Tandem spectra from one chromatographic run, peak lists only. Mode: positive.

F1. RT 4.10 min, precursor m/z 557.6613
Tall [50-100%]: [133.0843]
Medium [15-50%]: [124.0811, 177.1135, 283.1738]
Short [0-15%]: [102.0634, 111.0670, 113.0619, 117.0951, 131.0638, 135.0913, 144.0726, 146.0969, 155.0974, 160.0487, 160.1600, 168.1097, 179.1161, 188.1008, 199.0895, 221.0396, 241.1054, 265.1670, 303.8832, 347.1885, 393.2038, 437.2479, 555.3016, 555.6310]

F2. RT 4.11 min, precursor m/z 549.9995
Tall [50-100%]: [133.0863, 177.1125]
Medium [15-50%]: [102.0670, 124.0826, 144.0734, 221.1361]
Short [0-15%]: [114.0471, 117.0923, 131.0683, 132.0724, 134.0684, 135.0963, 146.0955, 155.1033, 166.0847, 192.0388, 201.1064, 203.1042, 265.1591, 278.0771, 317.2260, 374.8189, 426.9835, 491.2119, 494.0077, 514.7613, 523.0476, 537.2467]

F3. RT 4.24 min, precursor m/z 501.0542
Tall [50-100%]: [133.0843]
Medium [15-50%]: [124.0794, 177.1125]
Short [0-15%]: [115.0744, 141.0267, 141.0858, 146.0977, 155.0988, 166.0818, 168.1024, 182.0576, 186.0251, 193.1229, 196.0893, 200.0711, 207.1175, 221.1391, 225.1492, 237.0964, 261.0779, 305.1479, 336.1174, 341.9809, 349.0749, 350.1217, 376.7021, 403.7334, 463.2863]

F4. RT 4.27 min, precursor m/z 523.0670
Tall [50-100%]: [133.0841]
Medium [15-50%]: [134.0891, 177.1099]
Short [0-15%]: [102.0672, 113.0589, 117.0860, 124.0787, 131.0678, 132.0494, 146.0938, 153.0644, 153.1244, 155.0945, 164.1057, 168.1015, 171.0744, 173.0404, 175.0975, 204.0622, 221.1380, 232.1251, 265.1613, 277.0924, 309.1806, 349.1924, 433.1361, 442.4718, 463.2470]

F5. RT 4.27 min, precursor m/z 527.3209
Tall [50-100%]: [133.0851, 177.1084]
Medium [15-50%]: [102.0659, 124.0820, 134.0886, 170.0233, 175.0933, 188.0980, 287.1494, 349.1812, 437.2310, 523.2698]
Short [0-15%]: [133.0606, 140.9974, 146.0917, 159.1009, 168.1065, 180.1149, 196.0851, 212.1298, 232.1249, 233.1170, 287.0971, 346.1746, 393.2035, 432.2011, 477.5052, 522.5378]

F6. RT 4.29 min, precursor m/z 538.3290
Tall [50-100%]: [133.0830, 177.1117]
Medium [15-50%]: [102.0667, 115.0727, 124.0786, 144.0799, 178.1132, 196.0844, 221.1346]
Short [0-15%]: [113.0598, 131.0704, 141.1008, 168.0976, 175.0940, 183.0770, 188.0359, 190.1196, 236.1261, 250.9002, 279.2112, 304.0977, 311.1681, 393.2022, 437.2237, 452.1910, 454.2229, 481.2434, 500.1474]

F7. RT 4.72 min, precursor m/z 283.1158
Tall [50-100%]: [119.0478]
Medium [15-50%]: [97.0651, 167.9919, 224.0190]
Short [0-15%]: [98.0551, 106.0735, 109.1045, 110.0639, 111.0427, 115.0746, 120.0543, 125.1110, 135.0775, 140.0778, 149.1318, 162.0351, 165.9703, 166.9847, 177.1065, 180.1380, 187.1422, 189.0363, 222.0345, 223.0516, 224.0740, 225.0246, 245.1404, 264.0527]

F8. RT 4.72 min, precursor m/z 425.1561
Tall [50-100%]: [145.0428, 159.1163, 169.0418, 171.0329, 176.0697, 177.0634, 184.0679, 189.1213, 195.0308, 199.0682, 209.1152, 210.1045, 211.0223, 223.9146, 266.0842, 280.0902, 288.9104, 302.1859, 311.1338, 323.0887, 323.2222, 324.2980, 329.1297, 331.9602, 364.2010, 365.0330, 385.0989, 395.1923]

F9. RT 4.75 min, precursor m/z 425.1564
Tall [50-100%]: [425.1530]
Short [0-15%]: [119.0492, 123.0960, 151.1460, 198.1275, 240.1090, 240.1333, 251.1254, 263.0572, 277.1233, 279.1359, 293.1424, 299.1355, 303.0934, 305.1021, 308.0794, 324.1543, 325.1488, 327.0765, 338.0774, 339.1675, 360.2132, 363.1068, 384.9673, 392.1646, 408.4102, 410.3080, 422.2024]

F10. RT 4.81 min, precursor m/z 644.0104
Tall [50-100%]: [133.0842]
Medium [15-50%]: [99.0755, 102.0659, 166.0881, 177.1155, 194.1239, 204.0554, 221.1368, 276.1553, 602.0320, 642.3549, 644.0136]
Short [0-15%]: [99.0389, 134.0990, 156.0824, 162.9682, 196.0858, 197.0898, 268.1581, 349.1126, 369.9630, 371.3035, 438.2173, 455.9800, 519.8848, 582.0266, 589.2242, 603.0313]

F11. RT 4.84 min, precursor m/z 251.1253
Tall [50-100%]: [167.9939]
Medium [15-50%]: [135.0135]
Short [0-15%]: [97.0692, 109.0132, 113.0682, 130.9936, 133.0131, 144.1010, 145.0999, 153.0701, 163.0773, 168.0254, 168.9854, 172.9623, 175.0187, 191.9104, 204.1435, 211.0347, 211.1755]

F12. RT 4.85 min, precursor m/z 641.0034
Tall [50-100%]: [133.0840, 177.1080, 602.0145]
Medium [15-50%]: [115.0756, 173.0894, 176.0807, 178.1171, 303.1410, 460.9953, 639.2894]
Short [0-15%]: [132.0470, 133.0283, 134.0887, 134.9297, 145.0816, 155.0959, 233.0573, 287.1332, 295.0481, 325.1703, 366.0986, 371.0463, 407.2151, 416.2152, 467.4981, 491.7732, 602.6461, 635.6646]

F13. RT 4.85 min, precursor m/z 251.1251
Tall [50-100%]: [167.9923]
Short [0-15%]: [101.9454, 124.9528, 132.0869, 148.0958, 155.0166, 168.9897, 181.0946, 182.0766, 188.0718, 192.0978, 233.1500]

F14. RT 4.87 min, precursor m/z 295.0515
Tall [50-100%]: [144.0443, 152.0148, 177.9956]
Medium [15-50%]: [150.0017, 196.0019]
Short [0-15%]: [95.0484, 116.0520, 123.9820, 131.0838, 137.0482, 144.0720, 145.0499, 153.0193, 171.1367, 172.1367, 178.9991, 179.0798, 181.0595, 193.1059, 197.9993, 199.0459, 204.8473, 209.1257, 213.0352, 233.0933, 245.0970, 277.9734, 282.0459]

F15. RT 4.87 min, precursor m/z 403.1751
Tall [50-100%]: [119.0501]
Short [0-15%]: [102.0965, 119.0916, 119.1293, 120.0500, 121.0629, 124.9904, 136.0556, 143.0803, 149.0597, 151.0524, 156.9987, 168.9972, 170.9407, 177.0882, 187.1474, 194.0293, 201.0787, 202.0496, 224.0854, 239.0308, 254.1553, 265.1098, 311.9574, 319.1365, 322.8250, 355.9586, 401.2777]

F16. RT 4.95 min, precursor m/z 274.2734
Tall [50-100%]: [274.2713]
Medium [15-50%]: [106.0874, 256.2554]
Short [0-15%]: [98.9777, 107.0911, 121.0635, 125.0919, 131.0774, 132.0403, 145.0663, 157.0602, 165.0651, 169.0796, 172.0783, 173.1261, 201.2276, 202.1236, 209.0594, 212.2317, 215.1771, 230.2449, 231.0707, 239.0556, 240.2343, 241.2393, 255.2597, 257.1395, 258.0733]

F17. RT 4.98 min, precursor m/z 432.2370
Tall [50-100%]: [105.0675, 121.0653]
Medium [15-50%]: [129.0543, 136.0616]
Short [0-15%]: [103.0559, 106.0754, 117.0067, 117.0531, 137.0464, 137.0628, 137.1023, 146.1002, 147.0769, 163.0773, 173.0188, 233.0396, 267.1214, 279.2312, 281.0894, 311.0776, 313.0641, 328.1388, 340.1581, 360.2475, 383.9904, 387.1806, 401.2075, 414.3221]

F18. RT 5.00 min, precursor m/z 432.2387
Tall [50-100%]: [105.0685, 121.0659]
Medium [15-50%]: [106.0693, 119.0490, 136.0462, 136.0627]
Short [0-15%]: [119.0822, 120.0547, 122.0726, 129.0311, 129.0506, 135.9568, 137.0386, 145.0999, 163.0841, 165.0538, 219.1186, 227.0654, 240.9877, 285.1304, 319.1167, 335.3225, 361.1463, 367.1433, 371.1911, 387.1890, 402.1931, 429.2324]

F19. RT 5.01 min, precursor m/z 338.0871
Tall [50-100%]: [167.9941]
Medium [15-50%]: [105.0722, 109.0992, 139.1135, 161.1311, 166.9867, 169.9931, 174.1318, 181.0963, 245.2254, 253.0914, 255.2015, 256.2634, 287.0688, 292.0735, 320.0685]
Short [0-15%]: [110.1010, 117.0669, 129.0697, 159.1215, 194.0958, 212.1031, 221.9931, 247.1144, 257.1118, 297.0139, 304.1037, 321.1601]

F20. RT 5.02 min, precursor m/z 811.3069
Tall [50-100%]: [409.1635, 425.1362]
Medium [15-50%]: [206.7916, 315.0679, 373.1269, 426.1239, 426.1600, 465.2151, 593.1752]
Short [0-15%]: [151.0358, 198.0899, 273.0987, 313.1783, 391.1913, 401.4935, 410.1605, 413.1084, 421.2238, 426.0884, 426.2523, 471.1368, 525.0358, 688.3707, 695.9329, 700.1582, 731.0136, 738.1434, 745.4617]

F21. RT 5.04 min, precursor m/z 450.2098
Tall [50-100%]: [105.0667, 152.0539, 390.1856, 450.2049]
Medium [15-50%]: [100.1145, 150.1261, 153.0543, 158.0800, 160.9326, 161.1351, 183.1155, 188.1427, 189.1368, 204.1113, 298.1237, 330.1700, 331.1687, 357.1485, 391.1882]
Short [0-15%]: [131.0871, 135.0684, 141.1239, 147.1156, 166.0950, 193.1010, 199.1204, 218.1835, 343.0406]

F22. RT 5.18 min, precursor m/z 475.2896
Tall [50-100%]: [111.0435, 129.0536]
Medium [15-50%]: [101.0626, 211.1267, 229.1411, 391.1578, 405.2469]
Short [0-15%]: [105.0315, 112.0443, 161.1325, 193.1042, 216.1165, 221.0711, 233.0636, 244.1014, 244.1527, 253.0838, 266.1641, 289.0884, 307.1105, 318.0083, 318.9040, 339.1827, 374.1207, 415.1312, 439.2666, 456.3042, 473.3010]

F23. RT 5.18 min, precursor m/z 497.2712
Tall [50-100%]: [497.2710]
Short [0-15%]: [107.0470, 124.0578, 155.0875, 163.0148, 173.0916, 178.0511, 190.0960, 211.1078, 216.0472, 222.9810, 230.9643, 245.0861, 245.1904, 274.0269, 281.1356, 284.1506, 295.0350, 298.0965, 331.1233, 333.1062, 373.0298, 381.0326, 381.1193, 387.1384, 413.0935, 441.7837, 461.2667]

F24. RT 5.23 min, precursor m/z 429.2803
Tall [50-100%]: [429.2802]
Medium [15-50%]: [133.0689, 136.0600, 387.2379]
Short [0-15%]: [98.0582, 129.0709, 132.0739, 136.9168, 139.0395, 159.1113, 179.0258, 185.1270, 188.1390, 189.0546, 233.0724, 234.0931, 267.1753, 273.0340, 276.0698, 278.1822, 282.1265, 284.0784, 307.2118, 324.1309, 336.0508, 363.1792, 376.0964, 394.9922]

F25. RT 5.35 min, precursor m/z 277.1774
Tall [50-100%]: [163.0337, 219.0943]
Medium [15-50%]: [105.0681, 136.0208, 151.0326, 177.0492, 184.2082]
Short [0-15%]: [123.0017, 129.1467, 131.0901, 155.0885, 158.0702, 166.0771, 171.1097, 173.0906, 177.0270, 181.0609, 183.0939, 185.0513, 194.1149, 195.1307, 199.0931, 213.0611, 215.0956, 229.0807, 251.0401, 251.1161, 252.0968]

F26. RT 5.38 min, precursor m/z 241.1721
Tall [50-100%]: [241.1706]
Medium [15-50%]: [100.1096, 159.0937]
Short [0-15%]: [108.0782, 115.0729, 139.0052, 142.0610, 145.0110, 155.0023, 161.0705, 168.9895, 181.1032, 189.0139]

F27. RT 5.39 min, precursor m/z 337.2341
Tall [50-100%]: [337.2331]
Medium [15-50%]: [120.0899, 133.0937, 154.0846, 173.1329, 189.0420, 254.1913, 256.2647, 285.0957, 335.2130]
Short [0-15%]: [127.0771, 128.9876, 147.1130, 151.0933, 163.1028, 171.1186, 177.0551, 216.1254, 225.0075, 236.1710, 253.1452, 255.2081, 257.2620, 273.0622, 277.0294, 283.1950, 293.1298, 329.0904]

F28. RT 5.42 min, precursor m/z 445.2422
Tall [50-100%]: [111.0426, 155.0694, 173.0796]
Medium [15-50%]: [217.1063, 255.1609]
Short [0-15%]: [101.0553, 112.0456, 127.0733, 129.0516, 156.0721, 174.0814, 175.0817, 199.0934, 218.1095, 345.1562, 445.2434]

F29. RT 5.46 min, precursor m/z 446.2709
Tall [50-100%]: [173.0790, 391.1088]
Medium [15-50%]: [107.0667, 111.0460, 119.0456, 136.9182, 155.0680, 155.0938, 172.8417, 199.0598, 213.9729, 218.1099, 220.0898, 249.0979, 259.0190, 259.1305, 335.0475, 353.2185]
Short [0-15%]: [101.0587, 113.0625, 156.0855, 193.0887, 225.1328, 249.1452, 255.1533, 255.1830, 283.0859, 392.1081]

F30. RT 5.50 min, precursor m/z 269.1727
Tall [50-100%]: [226.2522]
Short [0-15%]: [99.0410, 123.0802, 133.0947, 135.0821, 147.1177, 149.1298, 155.1143, 167.1010, 183.0597, 197.0890, 202.1091, 208.1837, 217.1987, 219.0336, 223.8690, 224.1367, 225.0813, 225.1340, 227.8981, 236.1110, 253.0446]

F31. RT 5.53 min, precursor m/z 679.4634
Tall [50-100%]: [679.4603]
Short [0-15%]: [123.0826, 133.0820, 141.0345, 166.0963, 191.1074, 207.0416, 219.1468, 226.2632, 268.1223, 299.3036, 317.2380, 332.2935, 334.2304, 340.6851, 341.0271, 341.1502, 349.1862, 378.1586, 441.2229, 457.9882, 479.6542, 503.2440, 515.2914, 617.3372, 627.3179, 661.3273, 676.2847]

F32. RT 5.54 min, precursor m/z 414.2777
Tall [50-100%]: [237.1267]
Medium [15-50%]: [238.1298, 315.1709, 316.1796]
Short [0-15%]: [105.0692, 175.1193, 181.1013, 209.1293]

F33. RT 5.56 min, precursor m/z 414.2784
Tall [50-100%]: [237.1284, 315.1745]
Medium [15-50%]: [238.1293]
Short [0-15%]: [105.0673, 141.0725, 159.0785, 181.1033, 209.1270, 228.0758, 239.1296, 295.1911, 316.1750, 335.2021, 411.3326]

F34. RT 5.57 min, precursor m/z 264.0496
Tall [50-100%]: [167.9939]
Short [0-15%]: [105.0679, 119.0830, 146.9753, 161.0564, 167.0788, 168.9886, 169.0540, 169.9858, 179.0793, 180.0446, 184.0875, 200.9996, 202.0714, 204.8861, 209.0883, 217.0999, 218.1629, 227.0869, 231.0679, 244.0947, 245.0553, 245.1086]

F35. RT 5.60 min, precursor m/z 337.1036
Tall [50-100%]: [103.0747, 337.1015]
Short [0-15%]: [95.0830, 100.0417, 101.0909, 104.0722, 105.0351, 105.0649, 106.0326, 119.0703, 124.9276, 147.1032, 149.1279, 157.0579, 160.9845, 182.0126, 183.0957, 198.0142, 203.1127, 208.1823, 213.0848, 215.0284, 215.1310, 219.1785, 235.1925, 256.2621, 283.1297, 295.0752]

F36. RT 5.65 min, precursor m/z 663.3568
Tall [50-100%]: [663.3618]
Medium [15-50%]: [337.1049, 622.0289]
Short [0-15%]: [127.0694, 149.0690, 163.0777, 166.0900, 173.1333, 191.1607, 202.1581, 265.1687, 305.2051, 324.2232, 338.0999, 339.1866, 340.6656, 346.2119, 360.2049, 361.2345, 373.6788, 381.1210, 452.4845, 456.1607, 524.2750, 579.8222, 602.0199, 613.3416, 661.2952]

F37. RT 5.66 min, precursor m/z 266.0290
Tall [50-100%]: [167.9930, 224.0174]
Medium [15-50%]: [148.0170, 166.9838, 180.9979, 225.0181]
Short [0-15%]: [136.0206, 149.0175, 162.0335, 165.9762, 167.9620, 168.9900, 169.9887, 173.0288, 179.9863, 182.0094, 183.0013, 191.0410, 191.1378, 226.0110]

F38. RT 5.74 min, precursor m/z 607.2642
Tall [50-100%]: [607.2620]
Short [0-15%]: [157.1224, 169.0621, 173.0806, 199.1720, 240.2657, 255.0746, 286.2593, 310.1843, 325.2576, 349.1771, 353.1794, 375.1499, 386.1350, 388.3589, 393.1913, 394.2317, 403.3066, 472.2370, 482.1081, 491.2129, 494.2751, 499.1602, 512.2737, 569.3273, 570.9568, 584.3111, 605.3865]

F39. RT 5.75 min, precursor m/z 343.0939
Tall [50-100%]: [261.0161]
Medium [15-50%]: [234.0055]
Short [0-15%]: [105.0828, 127.0275, 129.0556, 133.0218, 136.0138, 142.0283, 149.0971, 165.9780, 173.0291, 175.0201, 177.1264, 178.1054, 183.1122, 184.0142, 185.0113, 187.1405, 192.1363, 202.0311, 219.1384, 235.1655, 240.1948, 249.1229, 262.0175, 263.0192, 341.1132, 341.2048]

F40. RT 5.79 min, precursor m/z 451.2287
Tall [50-100%]: [451.2299]
Medium [15-50%]: [353.2480]
Short [0-15%]: [100.1106, 191.1433, 203.1465, 297.1853, 354.2486, 355.2535]

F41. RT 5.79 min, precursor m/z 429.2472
Tall [50-100%]: [101.0590, 111.0448, 129.0524]
Medium [15-50%]: [113.0479, 129.0820, 144.1105, 165.1413, 176.0772, 183.0995, 204.0478, 211.0270, 211.1315, 229.1452, 230.1777, 231.1574, 325.1355, 338.2740, 427.0396]
Short [0-15%]: [102.0575, 126.0624, 167.9951, 173.0303, 175.0144, 193.0509, 259.0755, 261.1730, 289.1680, 429.2478]

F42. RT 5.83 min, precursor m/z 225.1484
Tall [50-100%]: [106.0648, 132.0430]
Medium [15-50%]: [149.0686, 162.0701, 187.1106]
Short [0-15%]: [110.9902, 132.0826, 133.0491, 143.0734, 144.1368, 147.0789, 150.0725, 166.9815, 167.9880, 172.1003, 175.0378, 177.0278, 178.1712, 179.0600, 180.0764, 183.1049, 189.0869, 190.0720, 191.0392, 197.0812, 199.1190, 201.0764, 214.0325]

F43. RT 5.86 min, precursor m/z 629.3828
Tall [50-100%]: [315.1943]
Medium [15-50%]: [187.1094, 316.1967]
Short [0-15%]: [171.0820, 188.1162, 213.1272, 269.1906, 317.2033, 319.2229]

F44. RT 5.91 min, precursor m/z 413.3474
Tall [50-100%]: [230.0630, 248.0766, 413.3480]
Medium [15-50%]: [158.0900, 167.9934, 186.0380, 188.0537, 354.2968]
Short [0-15%]: [130.1002, 135.0809, 158.0581, 159.0910, 165.0218, 174.1025, 175.0392, 175.1151, 185.1027, 202.0690, 203.0684, 203.1042, 231.0356, 231.0666, 354.3223, 375.2249, 377.2118, 379.1838, 381.2494, 411.1912]

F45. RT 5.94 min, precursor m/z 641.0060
Tall [50-100%]: [639.3255]
Medium [15-50%]: [101.0643, 133.0859, 145.0158, 214.1344, 219.0993, 296.1797, 341.2039, 346.9782, 353.1723, 358.9123, 450.1608, 455.1420, 466.2765, 494.2375, 497.2111, 602.0255, 639.3892]
Short [0-15%]: [95.0828, 139.0300, 151.0901, 155.0847, 183.0471, 191.1371, 311.1917, 438.1736, 622.2619, 626.8430]

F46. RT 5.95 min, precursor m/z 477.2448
Tall [50-100%]: [397.1842, 477.2510]
Short [0-15%]: [118.0732, 125.0219, 135.1239, 155.1551, 167.9983, 169.9899, 175.0636, 176.1220, 179.1277, 182.1038, 202.1051, 203.0909, 224.9715, 225.1233, 240.9953, 258.0979, 264.1140, 273.2254, 311.1001, 346.1349, 359.1202, 379.1913, 398.1755, 403.3098, 404.1091, 475.3012]

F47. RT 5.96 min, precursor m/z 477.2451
Tall [50-100%]: [477.2450]
Medium [15-50%]: [397.1848]
Short [0-15%]: [95.0859, 97.0106, 121.1006, 131.0770, 133.0991, 154.0766, 171.0803, 190.1201, 193.1286, 199.0269, 206.1152, 215.8908, 217.0368, 220.0933, 287.1946, 301.0703, 327.1962, 341.1830, 351.9807, 369.1298, 381.1996, 388.6583, 398.1912, 399.2135, 429.1237, 436.0890]

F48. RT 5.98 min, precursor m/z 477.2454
Tall [50-100%]: [477.2454]
Medium [15-50%]: [397.1800]
Short [0-15%]: [111.0685, 114.0934, 135.1139, 174.1464, 203.0679, 205.0292, 246.1103, 249.1018, 267.1642, 269.1331, 272.9028, 282.1122, 285.0251, 292.0056, 293.1744, 313.2675, 344.1287, 348.0714, 350.2066, 378.2388, 394.0936, 398.1941, 411.1644, 413.4007, 433.2429, 443.2642]

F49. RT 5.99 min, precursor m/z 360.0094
Tall [50-100%]: [117.0726, 130.1533, 135.1145, 186.1340, 191.0287, 195.0988, 214.1026, 217.0849, 242.1272, 245.0939, 246.1227, 265.2167, 269.0850, 276.1548, 281.1359, 317.1338, 323.1936, 358.2665]
Medium [15-50%]: [133.1078, 148.1072, 241.7335, 271.1027, 276.2459, 303.1314, 313.1010, 334.0716, 357.1613, 357.3206]

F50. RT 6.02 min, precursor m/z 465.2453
Tall [50-100%]: [465.2448]
Medium [15-50%]: [367.2592]
Short [0-15%]: [111.0943, 123.0823, 125.0606, 155.0877, 181.1247, 197.1291, 198.1313, 199.1430, 205.0961, 206.0507, 207.1173, 208.1394, 217.1564, 218.1753, 251.1505, 288.8202, 289.1004, 309.0813, 309.1488, 360.2249, 368.2728, 369.2317, 390.9753, 425.0058, 462.3685, 463.2652]

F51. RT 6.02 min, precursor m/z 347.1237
Tall [50-100%]: [167.9913, 219.1723]
Medium [15-50%]: [123.0838, 145.1091, 147.0326, 151.1423, 169.9798, 175.1127, 191.1413, 253.0941, 259.1266, 269.1677, 336.2496]
Short [0-15%]: [119.0850, 133.0630, 149.1113, 152.9720, 168.9970, 170.9881, 180.0993, 204.0903, 219.1467, 237.1608, 248.2095, 256.3114, 289.1545, 289.1797, 300.2279]

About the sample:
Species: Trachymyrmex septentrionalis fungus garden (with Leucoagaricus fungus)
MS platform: maXis
Method: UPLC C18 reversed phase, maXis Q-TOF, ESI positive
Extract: dichloromethane-methanol 2:1
Material: fungus garden
Setting: North Carolina (colony collection site)
Health: healthy
Latitude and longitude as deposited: 34.92 N, 79.35 W
Project: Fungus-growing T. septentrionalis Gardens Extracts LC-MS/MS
